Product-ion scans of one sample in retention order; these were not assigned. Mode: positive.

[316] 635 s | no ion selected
Product m/z: 490.8000 498.2000 764.8000 800.7000 534.0000 595.6000 898.0000 677.5000 667.4000 605.8000 836.5000 462.3000 631.5000 472.4000 703.2000 790.5000 810.7000 641.7000
INTENSITY: 100 56 56 56 56 56 56 56 56 56 56 56 56 56 56 56 56 56

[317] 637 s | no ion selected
Product m/z: 616.5000 516.1000 878.4000 647.8000 755.4000 914.2000 683.7000 852.8000 622.1000 719.5000 514.7000 488.9000 816.9000 524.8000 693.8000 791.2000 709.4000 770.9000
INTENSITY: 100 82 73 73 73 73 73 73 73 73 72 72 72 72 72 72 72 72

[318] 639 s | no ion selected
Product m/z: 491.4000 930.7000 797.4000 618.0000 894.9000 510.5000 484.8000 653.9000 628.1000 689.7000 546.3000 761.5000 459.0000 869.2000 556.5000 823.2000 589.0000 597.7000
INTENSITY: 100 74 73 73 73 73 73 73 73 73 73 73 73 73 73 73 73 73

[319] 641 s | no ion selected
Product m/z: 671.5000 547.3000 644.7000 767.7000 485.8000 706.2000 890.7000 865.1000 926.6000 583.1000 680.5000 521.7000 793.4000 742.1000 475.6000 619.0000 511.4000 942.1000
INTENSITY: 100 99 99 99 99 99 99 99 99 99 99 99 99 98 98 98 98 98

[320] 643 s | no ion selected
Product m/z: 625.2000 481.6000 553.4000 927.6000 758.5000 784.2000 686.7000 830.2000 456.0000 527.7000 661.0000 732.7000 917.5000 881.6000 820.1000 491.9000 794.3000 815.6000
INTENSITY: 100 100 99 99 99 99 99 99 98 98 98 98 98 98 98 98 98 98

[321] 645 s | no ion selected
Product m/z: 462.9000 585.2000 754.3000 682.7000 790.2000 764.5000 913.3000 631.2000 718.5000 923.5000 451.9000 656.9000 939.2000 949.2000 549.4000 887.6000 523.6000 862.0000
INTENSITY: 100 98 98 98 98 98 97 97 97 97 97 97 97 97 97 97 97 97

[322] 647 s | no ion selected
Product m/z: 822.0000 786.1000 688.7000 734.7000 750.3000 591.3000 893.7000 565.5000 857.8000 503.9000 760.4000 765.9000 832.1000 919.4000 903.8000 493.7000 627.2000 601.4000
INTENSITY: 100 100 100 100 100 100 100 100 100 100 100 100 100 100 99 99 99 99

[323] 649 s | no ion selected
Product m/z: 766.6000 643.4000 484.5000 889.6000 633.3000 864.0000 925.5000 607.6000 802.4000 520.4000 669.1000 617.7000 740.8000 853.7000 510.2000 556.2000 776.7000 792.2000
INTENSITY: 100 100 100 100 100 100 100 99 99 99 99 99 99 99 99 99 99 99

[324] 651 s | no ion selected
Product m/z: 465.0000 926.4000 890.5000 731.5000 793.1000 901.8000 685.6000 941.9000 721.3000 500.9000 624.0000 619.4000 634.1000 711.2000 552.3000 701.3000 829.0000 659.8000
INTENSITY: 100 99 99 99 99 99 99 99 99 98 98 98 98 98 98 98 98 98

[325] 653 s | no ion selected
Product m/z: 892.5000 695.6000 932.6000 553.3000 676.2000 527.6000 835.2000 686.5000 660.8000 871.1000 881.2000 906.9000 625.0000 748.0000 809.5000 845.4000 589.1000 466.0000
INTENSITY: 100 92 61 60 60 60 60 60 60 60 60 60 60 59 59 59 59 59

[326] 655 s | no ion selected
Product m/z: 738.7000 894.4000 776.1000 615.8000 590.1000 774.7000 518.4000 749.0000 482.4000 800.4000 492.7000 677.3000 687.5000 723.3000 713.2000 544.1000 625.9000 456.8000
INTENSITY: 100 89 74 70 70 70 70 70 70 69 69 69 69 69 69 69 69 69

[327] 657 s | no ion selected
Product m/z: 738.9000 738.2000 898.8000 493.8000 924.4000 555.3000 714.2000 529.6000 601.4000 678.4000 750.0000 688.5000 591.1000 565.5000 847.4000 633.9000 827.0000 468.1000
INTENSITY: 100 62 38 38 38 38 38 38 38 38 38 38 38 38 38 38 38 38

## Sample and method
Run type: blank
Method: P264 scan
Project: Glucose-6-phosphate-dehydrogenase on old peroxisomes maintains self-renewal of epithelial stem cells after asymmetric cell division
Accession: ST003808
